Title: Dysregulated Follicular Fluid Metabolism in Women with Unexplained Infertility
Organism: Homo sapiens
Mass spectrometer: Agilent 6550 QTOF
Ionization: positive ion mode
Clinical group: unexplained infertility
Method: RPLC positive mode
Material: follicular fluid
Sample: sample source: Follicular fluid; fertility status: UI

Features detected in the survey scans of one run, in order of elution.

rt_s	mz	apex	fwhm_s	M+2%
1135	201.1008	3.1e2	20	-
1136	162.0640	6.9e2	11	-
1136	326.2926	4.1e2	8	-
1136	281.2459	3.4e2	7	-
1137	125.0593	9.2e2	104	-
1137	178.0737	3.4e2	11	-
1138	193.0476	4.3e2	20	-
1138	133.0655	4.0e2	19	-
1138	134.0597	3.5e2	10	-
1138	149.9442	3.0e2	12	-
1140	163.0723	7.7e2	19	-
1140	115.0747	5.8e2	43	-
1140	310.0746	5.5e2	38	-
1140	107.5441	5.2e2	25	-
1140	192.9280	4.6e2	11	-
1140	167.0696	4.3e2	13	-
1140	310.7567	3.9e2	8	-
1140	213.0149	2.8e2	19	-
1141	112.9776	4.4e2	14	-
1141	139.9867	3.9e2	21	-
1141	187.0029	3.0e2	7	-
1141	122.0242	2.9e2	13	-
1142	240.0837	5.4e2	34	-
1142	127.5560	5.2e2	15	-
1144	145.0662	7.3e2	18	-
1144	148.0409	7.2e2	33	-
1144	114.0625	6.6e2	35	-
1144	190.9308	6.1e2	48	-
1144	238.0555	4.0e2	12	-
1144	191.9390	3.1e2	10	-
1145	162.0525	9.9e2	140	-
1145	195.0354	5.8e2	38	-
1145	129.1012	4.6e2	16	-
1145	229.0105	4.4e2	42	-
1146	141.0342	3.4e2	11	-
1146	418.6594	3.3e2	14	-
1147	126.0549	5.4e2	22	-
1147	171.0592	4.9e2	9	-
1147	236.0655	4.1e2	11	-
1147	150.0585	3.0e2	6	-
1148	117.0700	5.3e2	27	-
1148	133.9746	5.3e2	24	-
1148	184.0273	4.4e2	55	-
1148	115.0387	4.3e2	13	-
1148	316.9692	4.0e2	23	-
1149	144.9963	4.5e2	8	-
1152	143.1060	4.0e2	8	-
1152	179.1047	3.8e2	18	-
1152	267.0763	3.5e2	15	-
1152	116.1064	3.3e2	18	-
1152	243.9240	3.3e2	34	-
1152	128.9989	2.9e2	12	-
1153	120.0881	7.0e2	33	-
1153	233.0775	5.8e2	36	-
1153	151.0410	5.0e2	19	-
1153	115.0747	4.9e2	7	-
1153	182.0158	4.3e2	31	-
1153	160.0038	3.4e2	27	-
1153	162.9826	3.3e2	18	-
1153	252.9016	3.0e2	9	-
1153	166.0856	2.9e2	17	-
1154	146.0602	9.5e2	30	-
1154	129.0538	5.9e2	9	-
1154	102.9474	4.5e2	11	-
1154	185.0403	3.9e2	10	-
1155	120.0482	9.4e2	43	-
1155	155.0342	4.5e2	9	-
1155	362.6985	4.3e2	16	-
1155	172.9879	4.0e2	34	-
1155	190.0494	3.1e2	11	-
1156	244.1046	3.4e2	9	-
1157	137.0408	6.0e2	22	-
1157	240.0546	4.5e2	11	-
1157	155.0696	4.1e2	63	-
1157	103.0536	3.9e2	17	-
1158	108.0673	1.6e3	23	-
1158	258.9269	3.6e2	11	-
1159	154.0457	6.3e2	20	-
1159	238.0619	4.3e2	38	-
1159	164.0518	4.3e2	13	-
1159	173.9979	3.7e2	16	-
1159	243.9241	3.5e2	11	-
1160	163.0725	6.2e2	19	-
1163	155.0421	4.7e2	11	-
1163	255.1050	3.9e2	27	-
1163	255.2295	2.8e2	15	-
1164	161.0379	4.6e2	22	-
1164	133.9271	4.1e2	54	-
1164	476.6180	2.5e2	9	-
1165	114.0598	5.4e2	10	-
1165	140.0337	4.4e2	11	-
1165	116.1064	4.2e2	15	-
1165	211.0921	4.0e2	12	-
1165	364.7214	3.9e2	51	-
1165	163.1111	3.9e2	13	-
1167	169.0497	3.8e2	13	-
1167	192.0163	3.5e2	14	-
1168	123.1162	4.7e2	54	-
1168	182.0643	4.5e2	28	-
1168	144.0637	4.4e2	9	-
1168	151.0478	4.2e2	13	-
1168	267.0759	3.8e2	8	-
1168	193.0477	3.4e2	30	-
1169	161.0591	8.0e2	14	-
1169	162.0565	6.4e2	10	-
1169	155.1068	4.9e2	25	-
1169	236.0654	4.5e2	17	-
1169	107.5440	4.2e2	24	-
1169	484.6328	3.2e2	18	-
1169	112.9771	2.9e2	11	-
1169	145.9646	2.7e2	9	-
1170	109.0281	4.7e2	34	-
1170	155.0693	3.9e2	14	-
1170	436.3392	3.9e2	25	-
1171	146.0908	4.8e2	39	-
1171	281.2459	3.7e2	39	-
1171	279.2305	3.7e2	33	-
1171	237.1463	3.7e2	7	-
1171	254.8220	3.7e2	15	-
1172	144.0422	6.1e2	70	-
1172	181.1209	4.2e2	12	-
1172	171.1103	3.3e2	10	-
1172	103.0532	3.1e2	8	-
1174	110.0697	1.2e3	25	-
1174	120.0525	8.0e2	15	-
1174	207.0786	6.0e2	27	-
1174	229.0103	4.4e2	20	-
1175	125.0231	6.5e2	111	-
1175	123.0429	6.0e2	23	-
1175	195.1346	5.7e2	27	-
1175	166.0857	4.6e2	9	-
1175	300.9137	4.2e2	7	-
1175	165.0642	4.0e2	14	-
1175	213.0156	3.4e2	19	-
1175	245.1004	3.3e2	17	-
1175	142.9825	2.9e2	20	-
1176	145.0669	8.0e2	43	-
1176	127.5558	6.9e2	27	-
1176	243.9238	3.7e2	11	-
1176	139.9863	3.3e2	16	-
1176	133.9848	3.3e2	10	-
1176	143.0792	3.0e2	17	-
1176	231.0547	3.0e2	8	-
1178	126.0546	4.9e2	26	-
1178	198.0927	4.2e2	28	-
1178	191.0812	3.4e2	12	-
1179	146.0697	7.8e2	31	-
1179	167.0694	5.8e2	65	-
1179	195.0993	4.3e2	9	-
1179	102.0545	3.9e2	32	-
1180	217.0131	3.1e2	23	-
1181	109.0282	4.5e2	8	-
1181	392.2842	2.5e2	10	-
1182	265.0602	4.7e2	27	-
1182	221.1124	4.0e2	31	-
1182	141.0903	3.2e2	15	-
1183	326.2930	3.4e2	7	-
1183	183.0103	3.3e2	11	-
1183	173.9978	2.6e2	9	-
1185	256.8186	4.4e2	41	-
1185	255.1051	4.3e2	52	-
1185	112.9695	4.2e2	23	-
1185	173.0571	4.0e2	19	-
1185	118.0644	3.8e2	10	-
1186	178.0704	3.3e2	10	-
1187	133.9747	5.0e2	11	-
1187	130.0858	3.8e2	31	-
1189	426.6742	5.0e2	41	-
1189	434.8549	4.5e2	24	-
1189	166.0848	4.3e2	24	-
1189	153.0598	4.3e2	14	-
1189	161.0383	3.7e2	27	-
1190	149.0587	8.9e2	24	-
1190	174.0543	5.6e2	44	-
1190	205.0840	4.2e2	10	-
1190	129.0536	3.7e2	23	-
1191	310.7588	5.5e2	49	-
1191	259.0566	5.4e2	61	-
1191	151.0402	4.4e2	16	-
1192	147.0447	1.4e3	56	-
1192	146.0593	8.4e2	27	-
1192	137.0425	7.7e2	17	-
1192	181.1212	4.5e2	26	-
1192	179.1058	3.9e2	22	-
1192	182.0798	3.1e2	15	-
1193	161.0702	4.2e2	7	-
1194	420.6563	3.2e2	25	-
1197	162.0633	6.8e2	8	-
1197	241.0472	6.4e2	163	-
1197	148.0421	5.5e2	27	-
1197	141.0898	5.1e2	13	-
1197	137.1317	4.9e2	57	-
1197	193.0477	2.9e2	8	-
1198	240.0834	4.1e2	19	-
1198	254.8219	3.6e2	11	-
1199	310.0748	4.8e2	61	-
1199	198.0927	3.6e2	12	-
1199	258.9266	3.5e2	14	-
1201	147.0530	1.1e3	19	-
1201	137.0237	8.3e2	39	-
